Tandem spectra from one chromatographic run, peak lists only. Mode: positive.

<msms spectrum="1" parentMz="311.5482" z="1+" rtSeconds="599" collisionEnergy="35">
<x>135.671 172.514 208.586 96.852 157.070 201.583 180.149 57.651 91.597 69.793 100.427</x>
<h>100 99 96 96 92 91 91 88 88 88 84</h>
</msms>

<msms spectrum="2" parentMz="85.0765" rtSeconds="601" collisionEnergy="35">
<x>85.077 58.066 68.050 68.025 62.939</x>
<h>100 23 7 1 1</h>
</msms>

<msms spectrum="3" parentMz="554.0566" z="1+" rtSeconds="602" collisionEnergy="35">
<x>179.040 177.043 181.038 340.047 338.049 379.317 287.043 90.061 141.168 315.701 93.085 63.992</x>
<h>100 59 33 32 26 26 23 20 20 19 18 16</h>
</msms>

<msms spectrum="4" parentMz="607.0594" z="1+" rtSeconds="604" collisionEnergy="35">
<x>179.040 177.043 340.047 285.046 88.064 338.050 287.043 181.038 71.038 342.044 90.061 283.050 336.053 289.041 431.381 73.035 247.852 107.936 288.913 393.881 63.083 73.082 186.900 275.821 271.226</x>
<h>100 74 72 57 57 54 53 30 18 16 15 11 11 9 8 7 7 7 7 7 7 6 6 6 6</h>
</msms>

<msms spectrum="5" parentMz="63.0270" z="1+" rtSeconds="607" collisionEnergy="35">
<x>63.027 61.011 59.967</x>
<h>100 28 1</h>
</msms>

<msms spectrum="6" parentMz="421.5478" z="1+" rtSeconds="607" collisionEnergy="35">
<x>172.141 70.006 106.853 210.921 68.908 183.161 55.080 50.905</x>
<h>100 83 78 75 73 73 68 64</h>
</msms>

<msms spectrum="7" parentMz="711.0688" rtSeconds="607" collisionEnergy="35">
<x>177.043 338.050 285.047 179.040 283.049 336.053 88.064 340.047 287.044 71.038 90.061 230.047 393.050 391.052 181.038 232.044 105.090 73.035 446.054 194.070 339.046 389.056 608.507 470.427 539.130 424.121 274.707 69.975</x>
<h>100 91 74 66 49 46 38 32 19 16 9 6 6 6 5 4 4 3 3 3 3 3 3 2 2 2 2 2</h>
</msms>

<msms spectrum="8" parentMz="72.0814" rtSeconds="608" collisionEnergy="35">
<x>72.081 55.055 57.058</x>
<h>100 11 4</h>
</msms>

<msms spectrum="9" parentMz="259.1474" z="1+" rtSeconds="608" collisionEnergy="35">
<x>218.859 164.960 80.936</x>
<h>100 43 40</h>
</msms>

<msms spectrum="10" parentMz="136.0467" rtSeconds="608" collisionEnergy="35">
<x>74.032 73.029 63.027 64.030 64.026 92.043 65.023 56.022 91.039 55.019</x>
<h>100 91 87 53 17 3 2 2 2 2</h>
</msms>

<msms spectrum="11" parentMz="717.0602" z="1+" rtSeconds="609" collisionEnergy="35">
<x>179.040 340.047 287.044 181.038 342.044 285.047 177.043 88.064 289.041 90.061 338.050 344.041 71.038 73.035 283.050 183.035 395.046 291.038 232.043 393.050 196.067 448.047 234.041 539.453 288.121 441.012 74.880 70.005</x>
<h>100 77 66 63 54 41 39 38 35 29 28 16 14 9 8 6 6 5 5 4 3 3 3 2 2 2 2 2</h>
</msms>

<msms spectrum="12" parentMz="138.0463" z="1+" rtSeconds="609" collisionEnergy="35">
<x>138.047 74.032 65.023 73.029 66.026 92.043 64.030 63.027 56.050 75.033 76.037 91.039 56.022 115.058 115.011 55.018 51.057</x>
<h>100 62 59 45 39 5 4 4 4 4 3 3 2 2 2 1 1</h>
</msms>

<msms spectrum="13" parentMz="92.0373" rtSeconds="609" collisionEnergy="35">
<x>52.019 65.027 69.996 74.104</x>
<h>100 22 7 7</h>
</msms>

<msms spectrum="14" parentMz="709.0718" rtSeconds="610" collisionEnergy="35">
<x>177.043 336.053 283.050 338.050 285.047 88.064 179.040 71.038 230.047 391.053 389.056 90.061 105.090 232.043 124.040 194.070</x>
<h>100 67 67 54 42 34 29 14 6 6 4 4 3 3 3 3</h>
</msms>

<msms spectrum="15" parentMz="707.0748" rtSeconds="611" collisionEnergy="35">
<x>336.053 177.043 283.050 88.064 71.038 216.032 230.047 216.045 105.091 124.041 301.997 183.053 87.010 266.171</x>
<h>100 97 83 30 12 8 7 6 3 3 3 2 2 2</h>
</msms>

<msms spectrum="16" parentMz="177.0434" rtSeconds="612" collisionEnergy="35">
<x>149.023 76.929 153.975 135.965 50.067 171.987 117.074 62.008 54.007</x>
<h>100 23 5 5 5 5 5 4 4</h>
</msms>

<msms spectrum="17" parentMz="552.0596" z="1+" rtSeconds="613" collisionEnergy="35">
<x>177.044 179.041 88.064 338.049 285.047 340.048 283.050 71.038 336.053 181.038 134.131 90.061 226.874 127.937 151.830 179.058 216.970 54.057</x>
<h>100 73 49 48 38 31 30 26 16 14 12 12 12 11 11 11 10 10</h>
</msms>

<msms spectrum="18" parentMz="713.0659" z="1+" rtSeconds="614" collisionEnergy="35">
<x>179.040 177.043 338.050 285.047 340.047 287.044 88.064 283.050 336.053 181.038 71.038 342.043 218.934 90.061 289.040 391.052 232.044 73.035 393.051 566.851 230.046 338.073 562.258 703.479 73.904 144.060 234.041 492.235</x>
<h>100 84 80 80 68 45 39 29 24 19 19 13 12 10 7 7 7 5 4 4 4 4 3 3 3 3 3 3</h>
</msms>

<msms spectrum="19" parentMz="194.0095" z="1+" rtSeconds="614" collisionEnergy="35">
<x>135.044 72.081 123.011 58.066 71.074 147.081 148.039 66.991 149.060 72.958 84.081 69.960 141.021 126.928 87.080 56.954 90.061 61.900</x>
<h>100 59 24 18 8 7 4 4 3 3 3 3 3 3 3 3 3 3</h>
</msms>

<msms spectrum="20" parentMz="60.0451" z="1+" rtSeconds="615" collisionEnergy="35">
<x>60.065 60.045 60.058</x>
<h>100 69 33</h>
</msms>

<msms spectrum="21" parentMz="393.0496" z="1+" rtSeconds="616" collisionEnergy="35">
<x>179.040 177.044 211.203 91.027 289.303 222.092 163.856 191.030 91.023</x>
<h>100 59 52 50 48 44 44 44 44</h>
</msms>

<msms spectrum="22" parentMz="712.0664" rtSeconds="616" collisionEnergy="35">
<x>177.043 285.047 338.050 179.040 336.053 340.047 283.050 88.064 339.047 287.044 71.038 286.043 337.050 178.040 181.037 391.053 90.061 393.049 284.048 392.053 180.038 446.054 341.045 342.044 389.056 444.057 289.040 422.845</x>
<h>100 81 77 73 47 46 44 43 31 29 25 19 18 15 14 12 12 11 10 8 8 7 7 6 5 5 5 5</h>
</msms>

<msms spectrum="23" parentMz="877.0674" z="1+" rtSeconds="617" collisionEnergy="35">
<x>340.047 179.040 219.806 181.037 342.045 285.047 393.049 177.044 219.819 287.044 395.046 394.047 554.054 338.050 446.049 719.059 318.672 266.709 341.008 368.028 263.094 505.919 423.278 218.029 371.231</x>
<h>100 93 62 61 57 56 52 52 51 40 40 36 34 33 33 30 30 29 29 28 27 26 25 25 24</h>
</msms>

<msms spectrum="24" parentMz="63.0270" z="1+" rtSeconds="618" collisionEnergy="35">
<x>63.027 61.011 59.967</x>
<h>100 26 1</h>
</msms>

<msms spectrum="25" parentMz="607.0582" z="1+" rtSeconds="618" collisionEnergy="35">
<x>179.041 340.047 177.043 88.064 287.044 338.050 285.047 181.038 283.051 90.061 71.038 342.043 336.053 73.035 289.040 301.979 457.768 172.949 75.980 402.689 143.846</x>
<h>100 59 55 50 48 47 45 22 19 18 17 15 14 9 8 8 6 5 5 5 5</h>
</msms>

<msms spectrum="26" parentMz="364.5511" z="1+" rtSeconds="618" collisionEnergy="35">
<x>73.912 165.456 116.160 89.526 98.101 122.878 79.826 62.136</x>
<h>100 100 99 98 95 95 94 89</h>
</msms>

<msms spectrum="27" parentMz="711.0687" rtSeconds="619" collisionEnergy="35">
<x>177.043 338.050 285.047 179.041 283.050 336.053 88.064 340.047 71.038 287.043 391.053 90.061 393.050 181.037 232.044 444.056 218.274 230.046 124.041 389.055 610.980 147.097 295.230 168.022 164.202 602.559</x>
<h>100 80 72 64 47 45 36 32 16 14 6 6 5 5 5 4 4 4 3 2 2 2 2 2 2 2</h>
</msms>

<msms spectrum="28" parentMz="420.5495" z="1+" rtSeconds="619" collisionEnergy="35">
<x>171.138 179.040 296.002 340.046 168.007 126.105 57.004 270.305 183.177</x>
<h>100 42 28 23 22 22 21 21 20</h>
</msms>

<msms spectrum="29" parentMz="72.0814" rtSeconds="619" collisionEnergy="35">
<x>72.081 55.055 57.058</x>
<h>100 13 4</h>
</msms>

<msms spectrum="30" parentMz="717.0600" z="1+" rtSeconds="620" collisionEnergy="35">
<x>179.041 287.044 340.047 181.038 342.044 285.047 177.043 289.041 88.064 338.050 90.061 71.038 344.041 73.035 183.035 395.047 234.041 220.174 283.049 393.049 291.037 232.044 105.091 340.071 566.472 448.049 107.087 336.053</x>
<h>100 72 69 65 58 53 51 39 34 31 22 17 17 12 9 9 6 6 5 5 4 4 4 4 3 3 3 3</h>
</msms>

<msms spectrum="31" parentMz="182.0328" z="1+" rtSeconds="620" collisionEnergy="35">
<x>136.001 117.991 159.017 141.006 58.954 99.980 122.060 123.068 136.076 164.070</x>
<h>100 68 22 13 7 7 6 4 3 2</h>
</msms>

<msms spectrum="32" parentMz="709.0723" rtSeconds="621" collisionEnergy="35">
<x>177.043 336.053 283.050 338.050 285.047 88.064 179.040 71.038 230.047 389.055 90.061 391.053 232.043 105.091 444.056 194.070 124.040</x>
<h>100 64 62 52 40 33 30 13 6 4 4 3 3 3 2 2 2</h>
</msms>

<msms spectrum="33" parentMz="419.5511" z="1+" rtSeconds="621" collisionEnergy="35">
<x>301.998 285.047 177.044 251.046 363.171 66.014 179.041 76.977 71.951 70.018 88.064</x>
<h>100 79 59 57 56 51 50 49 49 47 46</h>
</msms>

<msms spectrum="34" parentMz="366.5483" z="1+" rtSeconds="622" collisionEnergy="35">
<x>72.953 62.058 348.067 157.825 85.081 223.150 317.243</x>
<h>100 96 92 90 86 85 82</h>
</msms>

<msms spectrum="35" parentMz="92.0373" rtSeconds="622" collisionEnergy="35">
<x>52.019 65.027 69.901 83.087</x>
<h>100 26 9 8</h>
</msms>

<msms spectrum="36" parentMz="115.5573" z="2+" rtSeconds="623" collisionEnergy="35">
<x>72.081 74.932 214.806 70.066 55.055 98.097 73.085 98.061</x>
<h>100 50 13 13 10 8 5 3</h>
</msms>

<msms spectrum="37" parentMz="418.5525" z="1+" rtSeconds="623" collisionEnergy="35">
<x>218.864 177.043 218.876 204.053 173.209 63.925 368.103 215.774 408.468 158.831 50.937</x>
<h>100 61 56 37 37 36 34 33 33 32 31</h>
</msms>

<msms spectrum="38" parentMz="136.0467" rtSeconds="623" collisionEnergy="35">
<x>74.032 73.029 63.027 64.030 64.026 56.022 121.089 91.039 92.043</x>
<h>100 89 81 51 21 3 3 3 2</h>
</msms>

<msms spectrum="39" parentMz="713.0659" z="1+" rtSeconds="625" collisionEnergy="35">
<x>179.040 177.043 338.050 285.046 340.047 287.044 88.064 283.049 181.038 336.053 90.061 71.038 342.044 232.044 393.049 391.052 73.035 105.091 289.041 230.047 446.054 628.297 127.167 436.959 196.067 317.948 158.848 323.355</x>
<h>100 85 78 77 66 39 39 33 21 17 16 14 11 8 8 8 7 5 5 5 4 3 3 3 3 3 3 3</h>
</msms>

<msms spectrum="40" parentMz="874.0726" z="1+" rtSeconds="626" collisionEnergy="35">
<x>338.050 340.047 285.046 179.040 177.044 287.044 219.257 393.050 446.054 71.038 336.052 392.052 283.050 339.048 181.038 88.064 444.056 553.059 342.044 99.937 447.052 163.171 71.096 152.050 87.876 417.419 125.986</x>
<h>100 77 73 64 52 41 41 33 27 24 22 20 19 18 18 18 18 15 14 12 11 11 10 10 9 9 9</h>
</msms>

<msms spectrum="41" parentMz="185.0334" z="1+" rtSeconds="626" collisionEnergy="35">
<x>139.996 121.985 163.012 145.001 62.949 116.107 159.012 107.140 54.961</x>
<h>100 52 27 15 6 6 5 5 4</h>
</msms>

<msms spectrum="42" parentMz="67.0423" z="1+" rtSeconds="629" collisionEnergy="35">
<x>52.322 50.875 59.887 50.941 57.432 62.131 52.853 57.147</x>
<h>100 98 92 89 87 84 82 79</h>
</msms>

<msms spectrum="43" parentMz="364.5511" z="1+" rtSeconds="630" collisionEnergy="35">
<x>174.069 64.707 137.580 74.863 67.270 100.755 153.926 67.281 97.646 64.714 73.115 70.225 58.302 116.901 52.620</x>
<h>100 91 83 81 80 77 75 75 75 74 74 74 73 73 66</h>
</msms>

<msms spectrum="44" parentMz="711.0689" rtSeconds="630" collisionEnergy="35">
<x>177.043 338.050 285.047 179.040 283.050 336.053 88.064 340.047 287.044 71.038 181.037 90.061 391.053 230.047 232.044 105.091 73.035 389.056 393.050 440.944 271.749 210.000 70.046 149.175 683.172 352.157 127.867 432.084</x>
<h>100 94 89 69 57 46 44 31 23 14 10 10 8 6 6 6 4 3 3 3 3 2 2 2 2 2 2 2</h>
</msms>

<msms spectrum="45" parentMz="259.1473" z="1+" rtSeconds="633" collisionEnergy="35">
<x>212.958 133.970 188.989 85.063 108.988 100.132 53.984</x>
<h>100 36 36 35 34 34 31</h>
</msms>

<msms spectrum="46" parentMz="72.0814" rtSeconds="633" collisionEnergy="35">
<x>72.081 55.055 57.058 56.050</x>
<h>100 13 5 1</h>
</msms>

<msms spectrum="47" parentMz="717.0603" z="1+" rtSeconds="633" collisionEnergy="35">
<x>179.041 340.047 287.044 342.044 285.047 181.038 177.043 289.041 88.064 338.050 90.061 71.038 344.041 73.035 283.050 183.035 232.044 714.852 291.038 234.041 196.067 105.091 126.038 336.053 124.041 67.066 271.836 309.027</x>
<h>100 79 73 58 53 51 45 42 40 31 22 16 15 9 7 7 6 5 4 4 4 3 3 3 3 3 3 2</h>
</msms>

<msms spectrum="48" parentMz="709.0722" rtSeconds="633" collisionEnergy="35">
<x>177.043 283.050 336.053 338.050 285.047 88.064 179.040 71.038 230.047 105.091 232.044 90.061 194.071 444.055 124.041</x>
<h>100 67 62 56 41 33 33 12 7 4 4 3 2 2 2</h>
</msms>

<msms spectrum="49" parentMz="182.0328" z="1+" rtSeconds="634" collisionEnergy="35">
<x>136.001 117.991 159.017 141.006 99.980 58.954 122.060 182.033 99.971</x>
<h>100 71 23 14 8 8 3 2 2</h>
</msms>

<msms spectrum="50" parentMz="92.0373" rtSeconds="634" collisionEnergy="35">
<x>52.019 65.027 66.022 92.037 73.896 74.909 81.873 55.039 58.047 60.051</x>
<h>100 29 13 9 8 8 7 7 7 7</h>
</msms>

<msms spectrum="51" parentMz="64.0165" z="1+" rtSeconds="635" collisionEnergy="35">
<x>64.019 51.579 58.720 61.432 52.994 50.997 56.844</x>
<h>100 99 84 82 77 71 70</h>
</msms>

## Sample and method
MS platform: Q Exactive
This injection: method: HILIC positive mode DDA; material: marine particulate matter on filter; treatment: unamended control (no labelled homarine); latitude and longitude as deposited: 48.15 N, 123.01 W; setting: Puget Sound seawater, 8 m depth, summer; time: 0 hours
Dataset: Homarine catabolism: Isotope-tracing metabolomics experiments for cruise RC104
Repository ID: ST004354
